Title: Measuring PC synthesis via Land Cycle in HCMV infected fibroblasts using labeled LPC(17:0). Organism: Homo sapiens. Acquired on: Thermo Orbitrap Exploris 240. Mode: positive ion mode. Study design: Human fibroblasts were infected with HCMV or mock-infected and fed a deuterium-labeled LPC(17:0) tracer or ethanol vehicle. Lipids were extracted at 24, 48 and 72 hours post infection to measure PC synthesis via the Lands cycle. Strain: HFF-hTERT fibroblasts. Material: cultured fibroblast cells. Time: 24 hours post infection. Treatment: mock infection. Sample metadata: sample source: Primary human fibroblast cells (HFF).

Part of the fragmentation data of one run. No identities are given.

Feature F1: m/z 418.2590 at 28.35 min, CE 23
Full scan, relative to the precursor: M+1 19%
87.098:100 50.926:99 110.008:94 52.969:94

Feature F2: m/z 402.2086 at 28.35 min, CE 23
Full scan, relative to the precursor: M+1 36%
228.965:100 159.906:88 61.941:74 78.979:73

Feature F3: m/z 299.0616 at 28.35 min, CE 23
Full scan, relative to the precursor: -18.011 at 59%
87.070:100 176.111:92 241.123:92 281.052:91 222.170:80

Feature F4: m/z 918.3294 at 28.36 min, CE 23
202.089:100 334.880:55 380.658:53 417.292:52

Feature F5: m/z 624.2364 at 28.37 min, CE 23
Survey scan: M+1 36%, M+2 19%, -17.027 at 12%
228.972:100 228.960:98 77.535:80 258.595:74 93.360:74 216.463:72 116.854:72 165.536:72 253.542:69 128.777:68 120.277:67

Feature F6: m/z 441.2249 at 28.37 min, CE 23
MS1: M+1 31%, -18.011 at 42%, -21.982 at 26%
441.224:100 202.089:8 88.978:5 103.128:5 342.346:4 281.893:4 403.893:4 164.920:4

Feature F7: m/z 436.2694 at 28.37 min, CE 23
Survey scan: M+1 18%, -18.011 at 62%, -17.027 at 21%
146.997:100 75.907:84 83.989:84 238.787:84 221.145:83 309.356:82 312.292:81 261.092:80 217.247:79

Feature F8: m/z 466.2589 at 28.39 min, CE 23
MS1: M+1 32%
228.970:100 91.889:95 190.896:94 142.076:92 414.026:88

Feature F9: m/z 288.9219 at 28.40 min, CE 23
220.935:100 90.977:56 235.012:45

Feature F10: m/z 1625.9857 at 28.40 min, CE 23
1105.655:100 860.018:88 1458.397:77 150.345:73 452.386:71 537.519:64

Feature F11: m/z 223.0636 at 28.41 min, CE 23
202.078:100 223.064:85 203.082:20 106.891:16 91.886:14 50.921:14 54.987:14 138.841:13

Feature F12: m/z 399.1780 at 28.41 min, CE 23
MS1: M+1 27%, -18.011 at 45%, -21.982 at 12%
399.178:100 202.078:13 203.082:3 109.951:2 178.813:2 109.030:2 359.204:2 170.792:2
